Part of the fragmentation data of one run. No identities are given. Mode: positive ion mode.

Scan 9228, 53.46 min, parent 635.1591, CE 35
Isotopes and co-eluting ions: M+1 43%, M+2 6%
          MZ       Height
=========================
    255.0779          100
    503.1422           92
    301.1838           17
    616.3359            9
    617.3825            9
    549.0959            8
    417.1583            5
    459.2706            3
    271.2480            3
    591.3351            3
    387.0657            2
    485.2316            2
    332.2130            2
    286.0335            1
    487.2481            1
    599.3503            1
    331.0975            1
    315.2832            1
    297.1426            1
    351.0545            1

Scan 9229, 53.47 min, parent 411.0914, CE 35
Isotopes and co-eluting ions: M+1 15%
          MZ       Height
=========================
    162.9776          100
    393.2046           14
    307.1583           11
    180.9767            5
    145.0316            5
    127.0380            2
    135.0731            1
    247.0033            1

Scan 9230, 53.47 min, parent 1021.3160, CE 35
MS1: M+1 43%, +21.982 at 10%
          MZ       Height
=========================
    975.3173          100
    519.1732           88
    890.0443           31
    957.2677           30
    939.1476           21
   1002.5050           19
    727.3174           17
    813.1578           10
    709.2186           10
    773.3445            9
    858.5930            8
    936.0526            8
   1003.4580            6
    977.2324            6
    581.3876            6
    840.9915            5
    845.7645            5
    777.9860            5
    945.4371            5
    565.6907            5
    344.6501            4
    402.8353            4
    903.0601            4
    976.3700            4
    989.6569            4
    804.4928            4
    405.7081            4
    620.3621            3

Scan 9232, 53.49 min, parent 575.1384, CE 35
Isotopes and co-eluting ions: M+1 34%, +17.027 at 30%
          MZ       Height
=========================
    414.1162          100
    558.4133           25
    557.3672           19
    396.3105           12
    247.0326           10
    566.4481            8
    395.2595            6
    517.3951            6
    542.4680            6
    229.1712            5
    413.0350            5
    477.2955            5
    178.8420            4
    548.3702            4
    420.4908            3
    547.2601            3
    530.3766            3
    515.6943            3
    301.2586            3
    277.0108            3
    203.1438            3
    474.1181            3
    245.0918            3
    543.3609            3
    443.4460            3
    439.3158            3
    261.3182            3
    351.1057            3

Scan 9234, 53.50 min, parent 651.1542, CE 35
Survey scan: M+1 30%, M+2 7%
          MZ       Height
=========================
    271.1244          100
    519.1517           69
    433.1430            6
    565.1653            5
    475.0715            3
    501.2037            2
    403.1420            2
    632.3419            1
    313.1987            1
    633.2710            1

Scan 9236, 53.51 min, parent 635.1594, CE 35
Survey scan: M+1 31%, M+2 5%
          MZ       Height
=========================
    255.0734          100
    503.1440           93
    301.1942           29
    616.3172           21
    617.2928           15
    549.2733            9
    417.1412            5
    271.1382            4
    591.3565            4
    599.4009            4
    598.2901            4
    387.2211            3
    459.1759            3
    590.4700            2
    331.2659            2
    286.0619            2
    332.2995            2
    371.1476            2
    573.5450            2
    587.7922            1
    316.2518            1
    487.5475            1
    480.9859            1
    313.2151            1
    327.1671            1
    603.3894            1
    269.2197            1
    297.1752            1

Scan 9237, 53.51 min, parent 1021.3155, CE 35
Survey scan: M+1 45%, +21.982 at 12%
          MZ       Height
=========================
    975.2025          100
    519.1801           79
    890.1775           43
    939.4000           31
    957.3870           22
    709.4205           17
   1002.2737           15
    859.6011           11
   1003.1528           10
    998.2343           10
    726.8943            8
    773.0090            8
    677.7935            8
    956.7493            7
    727.5845            6
    785.2799            6
    778.0207            6
    601.7039            6
    858.5396            6
    887.5579            6
    999.2852            5
    921.2487            5
    691.4165            5
    976.9473            5
    711.2607            5
    734.0148            4
    689.4236            4
    543.2648            4

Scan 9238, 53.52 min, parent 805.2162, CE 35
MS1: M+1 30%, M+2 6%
          MZ       Height
=========================
    519.1785          100
    271.0357           73
    520.1792           24
    272.1503           14
    433.1743           10
    557.2044            7
    787.3551            4
    434.2269            3
    558.2879            2
    475.2617            2
    501.1348            2
    313.1672            2
    788.3110            2
    367.3373            2
    719.1751            1
    476.2584            1
    539.3260            1
    517.1439            1

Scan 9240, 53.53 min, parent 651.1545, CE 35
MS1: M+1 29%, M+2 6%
          MZ       Height
=========================
    271.0952          100
    519.1503           60
    433.0550            5
    565.0577            5
    475.1448            3
    403.1897            2
    501.1351            2
    633.3112            1

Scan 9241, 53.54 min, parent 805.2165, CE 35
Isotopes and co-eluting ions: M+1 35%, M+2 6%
          MZ       Height
=========================
    519.1354          100
    271.0775           80
    433.1918           11
    557.2606            7
    787.4733            3
    719.2869            2
    475.1969            2
    313.2043            2
    501.2299            1

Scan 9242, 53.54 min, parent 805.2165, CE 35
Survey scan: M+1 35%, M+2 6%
          MZ       Height
=========================
    519.1451          100
    271.0643           70
    520.1503           25
    272.1357           11
    557.2222            9
    433.1531            9
    475.2033            3
    788.1805            2
    558.3782            2
    719.1281            2
    787.3752            2
    434.2311            2
    501.2151            1
    313.0594            1
    720.1924            1
    539.2350            1

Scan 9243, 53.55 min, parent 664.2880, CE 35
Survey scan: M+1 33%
          MZ       Height
=========================
    535.3063          100
    517.2390           73
    646.4048           44
    589.4095           27
    371.3016           20
    628.3819           19
    499.4293           15
    645.7236           13
    571.4318           10
    482.1378            9
    353.1957            8
    419.2405            7
    207.1571            6
    619.4960            5
    228.1164            4
    655.0359            3
    315.1286            3
    518.3812            3
    414.1876            3
    442.0984            2
    313.1458            2
    432.3555            2
    227.1670            2
    443.1730            2
    631.3569            2
    498.2216            2
    620.3262            2
    373.3585            2

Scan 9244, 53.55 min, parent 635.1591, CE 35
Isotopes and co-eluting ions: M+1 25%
          MZ       Height
=========================
    255.0327          100
    503.2319           99
    301.1238           36
    616.2558           25
    617.3199           17
    549.2468            8
    387.2687            7
    599.4055            6
    591.3853            5
    331.2897            4
    271.0873            4
    417.1070            4
    332.1841            4
    297.0729            4
    459.2650            3
    485.1765            2
    590.4204            2
    602.3369            2
    286.1886            2
    472.7653            2
    598.3339            2
    316.1740            2
    351.2289            2
    314.3070            2
    309.3000            1
    486.9062            1
    545.0554            1
    455.1702            1

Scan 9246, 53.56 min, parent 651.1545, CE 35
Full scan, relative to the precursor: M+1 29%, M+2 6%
          MZ       Height
=========================
    271.0547          100
    519.1478           62
    433.1559            5
    565.2031            5
    475.2979            3
    403.2174            2
    501.1105            1
    633.1500            1

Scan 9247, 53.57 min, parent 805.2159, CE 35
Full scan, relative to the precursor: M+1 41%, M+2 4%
          MZ       Height
=========================
    519.1279          100
    271.0718           82
    433.1323            9
    557.1626            8
    475.1327            4
    787.2953            2
    719.4044            2
    313.1605            2
    539.2548            2
    501.1724            2
    786.4399            1
    718.7237            1
    367.2189            1

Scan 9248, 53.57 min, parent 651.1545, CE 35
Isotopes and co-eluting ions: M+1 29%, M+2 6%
          MZ       Height
=========================
    271.0872          100
    519.1169           64
    272.0192           16
    520.2614           14
    565.1068            6
    433.0311            4
    403.3000            2
    475.1362            2
    633.2682            2
    566.1918            2
    434.0143            1
    313.1733            1

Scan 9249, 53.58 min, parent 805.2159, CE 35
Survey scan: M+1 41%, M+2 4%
          MZ       Height
=========================
    519.1794          100
    271.0894           82
    520.1966           48
    272.0551           21
    557.2197            8
    433.0621            8
    558.3637            4
    788.1431            3
    434.1442            3
    475.2650            3
    719.1002            2
    787.1168            2
    313.2643            2
    476.2934            2
    540.3365            2
    773.3122            1
    501.1755            1
    761.5423            1
    539.2355            1
    517.2985            1
    521.4489            1
    720.1494            1
    762.4548            1
    499.0963            1

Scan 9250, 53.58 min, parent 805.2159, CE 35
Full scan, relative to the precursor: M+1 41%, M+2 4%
          MZ       Height
=========================
    519.2009          100
    271.1062           97
    520.2090           43
    272.1916           19
    433.1394           11
    521.2103            6
    559.3907            6
    558.4029            5
    475.2153            4
    434.1400            3
    788.3666            3
    501.2820            3
    721.3589            3
    789.2101            2
    313.1829            2
    720.5019            2
    273.0757            2
    557.2926            1
    502.2438            1
    541.3134            1
    483.1081            1

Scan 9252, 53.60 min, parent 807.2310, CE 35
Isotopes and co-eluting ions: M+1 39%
          MZ       Height
=========================
    519.1685          100
    271.1092           93
    520.1703           32
    272.1859           14
    433.1435            9
    559.3268            8
    521.2255            6
    475.2055            4
    789.2656            4
    434.0368            3
    558.2689            2
    721.2643            2
    501.2588            2
    273.0927            2
    788.0438            2
    313.2320            2
    483.2933            1

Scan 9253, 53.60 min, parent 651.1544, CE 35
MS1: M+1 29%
          MZ       Height
=========================
    271.0784          100
    519.1541           61
    520.2516           14
    272.0886           13
    565.0817            7
    433.1240            5
    475.1514            4
    403.2502            2
    434.1959            1
    633.1330            1
    566.2355            1
    476.0825            1

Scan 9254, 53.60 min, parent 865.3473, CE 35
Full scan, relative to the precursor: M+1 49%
          MZ       Height
=========================
    271.0487          100
    433.2514           43
    703.4161           18
    846.6030           14
    819.0558           10
    847.4827            9
    822.0444            6
    829.3760            5
    519.0674            5
    313.1237            4
    691.7076            4
    415.1313            4
    685.3002            4
    667.1965            4
    379.1810            4
    367.2516            3
    853.3771            3
    778.9172            3
    700.5695            3
    349.0994            3
    397.1472            3
    774.6788            3
    617.3452            3
    282.8820            3
    701.2810            3
    759.6602            3
    689.4028            2
    656.2726            2

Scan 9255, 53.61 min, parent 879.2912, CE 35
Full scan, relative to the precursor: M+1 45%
          MZ       Height
=========================
    519.1655          100
    861.2370           59
    271.1176           56
    860.6024           17
    433.1844           10
    613.3081            8
    549.3110            7
    631.5231            6
    301.1020            4
    834.8091            3
    817.0679            3
    835.4953            3
    703.6721            3
    367.1623            3
    630.6459            3
    595.2436            2
    519.9664            2
    313.2700            2
    361.1750            2
    561.2196            2
    862.5634            2
    341.0995            2
    272.3265            2
    573.3436            2
    670.6505            2
    475.2202            2
    712.1824            1
    325.1152            1

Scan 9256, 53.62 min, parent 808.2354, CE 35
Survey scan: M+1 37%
          MZ       Height
=========================
    519.1316          100
    271.0991           77
    520.1766           14
    433.1040            9
    272.1635            7
    559.2303            7
    475.1976            4
    501.2294            3
    521.1294            3
    789.2333            3
    721.2226            2
    313.1151            2
    560.2576            1
    790.2427            1
    541.2896            1
    434.1492            1

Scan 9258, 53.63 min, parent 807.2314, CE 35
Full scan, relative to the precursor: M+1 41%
          MZ       Height
=========================
    519.1317          100
    271.0875           91
    520.1684           15
    433.1377           10
    559.3635            6
    272.1548            6
    475.1814            4
    521.2866            3
    721.3085            3
    501.2424            2
    313.0557            2
    789.2408            2
    434.1273            1
    541.2455            1
    788.2427            1

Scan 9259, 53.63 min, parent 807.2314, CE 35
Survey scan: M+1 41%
          MZ       Height
=========================
    519.1969          100
    271.0924           73
    520.1855           12
    433.1376            8
    272.0979            7
    559.2714            6
    475.1451            4
    789.2279            3
    521.1821            3
    501.1326            2
    721.2585            2
    560.2979            1
    541.2178            1
    313.2507            1
    434.2007            1

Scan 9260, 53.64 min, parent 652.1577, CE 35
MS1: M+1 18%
          MZ       Height
=========================
    271.0689          100
    519.1342           61
    520.1768           14
    272.1644           12
    565.1306            6
    475.1342            4
    433.1042            4
    403.1493            2
    633.1194            2
    566.1429            2

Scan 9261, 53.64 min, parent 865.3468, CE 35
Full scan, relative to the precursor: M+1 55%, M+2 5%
          MZ       Height
=========================
    271.1414          100
    433.1920           59
    703.4718           33
    415.0637            9
    685.2953            9
    847.3842            7
    519.3426            6
    779.2916            5
    829.4060            5
    397.3195            5
    714.0267            4
    511.1899            3
    833.4195            3
    846.5264            3
    820.7331            3
    524.2327            3
    667.3535            3
    295.2136            3
    574.3144            3
    677.3505            3
    313.1074            3
    684.4260            2
    744.8321            2
    702.1957            2
    541.9971            2
    624.5330            2
    485.9031            2
    509.5356            2

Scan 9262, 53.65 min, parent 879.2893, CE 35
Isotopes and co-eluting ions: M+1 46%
          MZ       Height
=========================
    519.1860          100
    271.0198           75
    861.3992           51
    860.7775           44
    613.3068           14
    631.3768           12
    433.0559           11
    549.3699            9
    520.3289            7
    475.2397            6
    595.4323            6
    349.1299            5
    842.9533            4
    501.0613            4
    825.6993            4
    630.6208            3
    825.0717            3
    820.6000            3
    560.9955            3
    856.7338            3
    682.4459            2
    577.1987            2
    573.1080            2
    678.8657            2
    776.0422            2
    405.3162            2
    307.1092            2
    272.1795            2

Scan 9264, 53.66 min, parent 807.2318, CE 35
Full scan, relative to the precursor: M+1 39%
          MZ       Height
=========================
    519.1705          100
    271.0801           73
    433.1127            8
    559.2822            6
    520.2054            4
    475.2639            4
    501.2955            3
    721.2234            3
    789.1949            2
    272.1829            2
    313.1093            2
    541.2733            1
    521.2664            1

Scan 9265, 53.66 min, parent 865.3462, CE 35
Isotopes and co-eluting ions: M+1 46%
          MZ       Height
=========================
    271.0457          100
    433.1710           42
    703.3637           24
    846.5466           12
    779.1735            8
    685.5156            7
    852.8537            6
    519.0494            6
    847.4419            6
    789.2302            4
    810.5706            4
    415.2980            4
    490.9470            4
    549.3802            3
    616.5210            3
    337.0842            3
    645.3298            3
    322.9585            3
    581.5453            3
    312.1860            3
    509.0956            3
    829.2714            2
    844.1475            2
    301.3133            2
    689.4086            2
    732.6056            2
    769.2794            2
    576.4090            2

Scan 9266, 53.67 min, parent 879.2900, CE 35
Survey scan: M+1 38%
          MZ       Height
=========================
    519.2332          100
    861.2469           60
    271.0731           39
    860.5818           31
    613.3208           14
    561.0673           10
    631.2582            9
    433.0000            6
    301.2181            4
    475.2274            4
    549.3406            4
    835.4235            2
    843.4023            2
    575.3732            2
    834.3531            2
    787.5124            2
    605.6260            2
    793.3219            2
    615.2227            2
    595.2130            2
    543.1486            2
    597.4293            2
    520.1208            1
    272.0955            1
    302.0446            1
    702.4078            1
    686.0886            1
    817.2569            1

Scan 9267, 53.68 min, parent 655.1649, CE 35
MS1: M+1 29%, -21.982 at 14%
          MZ       Height
=========================
    207.1273          100
    369.1100           90
    287.1512           85
    479.3791           36
    637.3231           23
    271.0963           20
    522.1522           19
    329.0762           18
    272.0663           18
    273.0713           13
    636.3536           10
    395.2779            9
    274.1263            9
    449.0724            9
    520.2375            7
    521.1706            6
    350.9995            6
    491.3807            4
    588.9901            4
    517.2215            3
    413.1598            3
    568.3401            3
    566.3426            2
    493.3347            2
    583.3412            2
    619.3400            2
    365.4239            2
    567.1202            2

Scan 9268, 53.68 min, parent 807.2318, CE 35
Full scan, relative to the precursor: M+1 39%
          MZ       Height
=========================
    520.1470          100
    271.0933           75
    519.1691           61
    272.0887           49
    521.1946           17
    560.2122           11
    434.1580            8
    433.1385            6
    273.1953            5
    790.2823            5
    559.2211            4
    476.2582            4
    502.2672            3
    722.2813            2
    561.3113            2
    791.3243            2
    501.2017            2
    475.1285            2
    314.2017            1
    542.3065            1
    313.0831            1
    435.0881            1
    484.2130            1

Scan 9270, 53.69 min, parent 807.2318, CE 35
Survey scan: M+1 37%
          MZ       Height
=========================
    520.1776          100
    271.0818           71
    519.2054           60
    272.0940           47
    521.1655            9
    560.3931            9
    433.1392            7
    434.2214            7
    790.2490            4
    559.3648            4
    476.2874            3
    722.2587            3
    273.1471            3
    475.3204            3
    502.2479            2
    542.2894            2
    561.2687            1
    501.2867            1
    314.1583            1
    313.1253            1

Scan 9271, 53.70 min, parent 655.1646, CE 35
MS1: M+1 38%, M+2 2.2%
          MZ       Height
=========================
    369.0536          100
    287.1533           90
    207.0056           84
    479.3226           41
    329.2067           19
    272.1048           17
    637.2402           16
    271.1319           14
    522.2382           13
    395.0801           12
    636.3451           11
    273.1296           11
    449.2443           10
    521.3365            9
    274.0458            7
    351.1323            6
    520.2442            5
    523.1735            4
    413.2726            4
    291.1858            3
    333.2207            3
    491.2247            3
    611.5179            3
    618.3508            3
    610.4511            2
    568.3019            2
    353.1688            2
    619.3106            2

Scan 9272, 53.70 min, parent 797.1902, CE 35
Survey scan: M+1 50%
          MZ       Height
=========================
    519.2296          100
    271.0547           68
    433.0942            8
    549.1562            5
    651.1451            5
    778.3477            4
    711.1768            3
    779.5472            3
    475.2307            2
    403.2122            2
    313.0932            2
    753.5928            2
    261.2094            2
    483.2229            1
    615.0233            1
    337.2621            1
    501.1317            1

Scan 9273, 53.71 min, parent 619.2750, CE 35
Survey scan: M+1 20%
          MZ       Height
=========================
    601.2143          100
    329.2039           15
    271.1475           12
    315.2050            9
    487.2385            6
    471.2843            5
    299.2608            5
    273.2089            5
    583.4145            4
    586.3867            3
    317.2502            3
    438.3669            2
    258.2645            2
    575.3580            1
    228.0905            1
    255.1014            1
    557.4868            1
    281.2545            1
    582.5399            1
    472.2765            1
    303.3437            1
    470.5233            1

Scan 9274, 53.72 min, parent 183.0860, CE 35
          MZ       Height
=========================
    164.9547          100
    146.9390           64
    141.8513           17
    129.0608           11
     69.0319            4
    110.9544            4
     99.0202            3
    123.1080            2
    137.0901            2
     86.9193            1

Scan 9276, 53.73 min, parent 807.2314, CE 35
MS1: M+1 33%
          MZ       Height
=========================
    520.1864          100
    271.1330           78
    519.2130           61
    272.1138           46
    560.2940            9
    434.1131            8
    433.1375            7
    521.2600            6
    790.2133            5
    476.2185            4
    722.1968            3
    559.2933            3
    502.2618            2
    475.2564            2
    273.1778            2
    501.2811            2
    313.1076            1
    542.3453            1
    314.2325            1
    721.4433            1

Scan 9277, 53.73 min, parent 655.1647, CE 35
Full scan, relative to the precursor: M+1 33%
          MZ       Height
=========================
    287.0795          100
    369.0645           96
    207.0355           87
    479.3467           34
    637.3577           21
    329.1713           19
    522.2065           14
    272.1796           12
    271.0407           11
    395.2334            9
    351.2010            8
    449.1503            8
    274.1461            7
    273.0786            7
    636.4141            6
    521.2355            6
    611.3746            5
    520.1385            4
    523.3338            4
    353.1710            4
    333.1062            3
    610.2173            3
    600.6058            3
    413.1938            3
    517.3205            2
    383.3062            2
    618.7291            2
    431.2529            2

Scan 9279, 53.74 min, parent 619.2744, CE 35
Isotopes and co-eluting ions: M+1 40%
          MZ       Height
=========================
    601.1725          100
    329.1753           15
    271.1353           14
    315.1701            9
    487.2166            7
    273.1981            4
    299.2495            4
    471.3405            4
    583.4767            4
    586.3398            2
    557.2861            2
    470.6944            2
    575.3400            2
    317.2495            2
    303.2164            1
    255.1303            1
    311.1094            1
    582.4085            1
    438.2687            1
    472.4735            1
    228.1643            1
    450.3389            1
    371.3278            1
    489.3820            1

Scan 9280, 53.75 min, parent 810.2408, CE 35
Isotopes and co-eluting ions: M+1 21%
          MZ       Height
=========================
    521.1328          100
    271.0977           69
    520.1725           52
    272.0876           47
    519.1950           39
    273.0985           28
    522.2330           10
    561.2445            9
    435.1700            6
    433.0496            6
    434.1732            5
    791.2360            4
    560.2484            4
    723.2233            3
    559.2639            3
    477.1983            3
    503.1351            3
    502.2214            2
    543.2714            2
    476.1601            2
    475.1118            2
    274.1394            2
    562.2439            2
    313.2346            2
    501.4291            1
    765.2686            1
    314.2008            1
    675.4526            1

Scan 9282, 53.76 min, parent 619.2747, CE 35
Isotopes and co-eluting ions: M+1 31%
          MZ       Height
=========================
    601.3022          100
    600.6790           34
    271.0740           25
    329.1706           21
    315.2085           14
    471.2170           10
    487.2535           10
    299.2413           10
    273.1988            7
    583.4234            7
    303.2549            3
    575.3586            3
    586.2814            3
    489.3408            3
    317.2825            3
    255.1994            3
    438.2354            2
    582.3411            2
    472.2874            2
    573.2115            2
    371.2367            2
    557.3286            2
    454.4291            2
    308.2183            1
    588.7036            1
    450.1218            1
    228.2134            1
    591.4800            1

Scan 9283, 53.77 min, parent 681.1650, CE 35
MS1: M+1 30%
          MZ       Height
=========================
    301.1929          100
    549.2041           43
    286.1147            9
    463.1292            6
    595.2947            6
    531.3161            4
    663.6259            4
    662.3635            4
    258.2194            3
    505.1821            3
    648.4554            2
    367.3932            1
    637.5331            1
    526.3975            1
    513.1329            1
    327.1635            1
    511.6694            1

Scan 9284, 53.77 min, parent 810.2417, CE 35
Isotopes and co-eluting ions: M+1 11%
          MZ       Height
=========================
    521.1448          100
    271.0743           77
    520.1685           60
    272.0630           52
    519.2181           39
    273.0846           31
    522.1909           16
    561.2834           10
    435.2175            9
    791.2807            8
    434.1172            7
    433.0753            6
    723.1022            5
    560.3465            4
    477.3304            4
    476.2863            3
    503.1740            3
    274.1431            3
    792.2968            2
    562.3487            2
    559.2051            2
    543.4261            2
    501.1365            2
    502.2319            2
    436.0382            1
    475.2136            1
    525.1645            1
    367.2390            1

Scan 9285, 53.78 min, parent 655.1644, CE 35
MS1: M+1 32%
          MZ       Height
=========================
    369.0298          100
    207.1153           89
    287.1052           83
    479.3414           32
    329.1084           18
    637.2184           16
    638.3117            9
    395.2739            8
    288.0922            8
    480.2798            7
    370.2367            6
    208.1030            5
    351.0794            5
    449.1925            4
    291.1819            4
    431.2595            4
    601.0822            3
    330.2126            3
    353.1221            3
    612.3865            2
    365.2366            2
    491.9349            2
    273.1783            2
    619.1192            2
    623.5783            2
    310.1180            2
    249.2579            2
    333.0600            2

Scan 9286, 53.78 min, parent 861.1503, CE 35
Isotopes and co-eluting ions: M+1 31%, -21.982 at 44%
          MZ       Height
=========================
    775.2584          100
    843.1649           98
    774.3599           89
    842.1965           54
    529.1484           40
    498.1526           35
    582.0206           28
    594.2304           27
    469.0684           25
    573.0330           24
    487.1318           24
    817.2167           24
    313.0438           23
    669.0353           23
    816.3155           20
    540.3721           20
    583.1732           19
    505.0945           17
    343.0656           15
    554.2234           14
    528.2467           14
    702.0251           14
    342.2157           14
    499.2678           13
    325.1960           13
    685.6597           12
    486.4457           11
    555.1432           11

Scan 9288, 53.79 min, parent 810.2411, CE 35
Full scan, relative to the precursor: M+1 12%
          MZ       Height
=========================
    521.1954          100
    271.0695           78
    272.1152           66
    520.2714           64
    519.2758           50
    273.1038           31
    522.1862           15
    434.1143            9
    791.3938            8
    561.3029            7
    435.1409            6
    560.3553            5
    433.0679            5
    477.2524            4
    723.2247            4
    274.1543            3
    559.2958            3
    476.1080            2
    562.2943            2
    475.1521            2
    313.1027            2
    502.1847            2
    543.2601            2
    792.3171            2
    436.1230            2
    773.2270            2
    503.2498            2
    722.5268            2

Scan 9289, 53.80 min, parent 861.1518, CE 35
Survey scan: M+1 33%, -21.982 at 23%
          MZ       Height
=========================
    775.1872          100
    843.1665           83
    842.2262           46
    774.1092           42
    529.1557           28
    487.1214           26
    817.2317           25
    573.0449           25
    325.0774           22
    572.2037           21
    498.1310           20
    313.2060           18
    582.2816           18
    655.2753           18
    816.3242           17
    469.1371           16
    343.1224           15
    486.1737           14
    505.1201           14
    668.2667           12
    669.0621           12
    547.1843           11
    594.1539           11
    427.1436           11
    728.2486           10
    540.0608           10
    499.1883            9
    591.1442            9

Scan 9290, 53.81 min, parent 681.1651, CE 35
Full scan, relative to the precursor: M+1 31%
          MZ       Height
=========================
    301.1400          100
    549.2123           43
    286.1023           10
    662.4365           10
    463.2592            6
    640.1591            5
    663.3946            5
    618.4662            4
    636.4571            4
    415.2310            4
    457.2108            3
    637.5655            3
    481.5024            3
    589.0020            3
    595.2547            3
    604.5963            3
    531.1489            2
    467.2728            2
    653.3936            2
    564.5649            2
    234.2927            2
    505.0971            2
    287.3073            2
    652.4499            2
    649.3369            2
    471.0248            2
    362.1018            1
    272.2433            1

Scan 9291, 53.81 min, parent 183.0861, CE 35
          MZ       Height
=========================
    165.0107          100
    146.9799           62
    141.9110           16
    128.9374           11
     68.9082            4
     98.9978            3
    111.0176            3
    137.0589            1
     87.0247            1
    123.0213            1

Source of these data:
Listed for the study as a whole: Petroselinum crispum, blank sample
Mass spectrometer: LTQ-FT (Thermo Fisher Scientific)
This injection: cultivar: Paramount; tissue: shoot; organism: Petroselinum crispum; treatment: cultivation shelf grown
Dataset: LC-MS analysis of parsley
Accession: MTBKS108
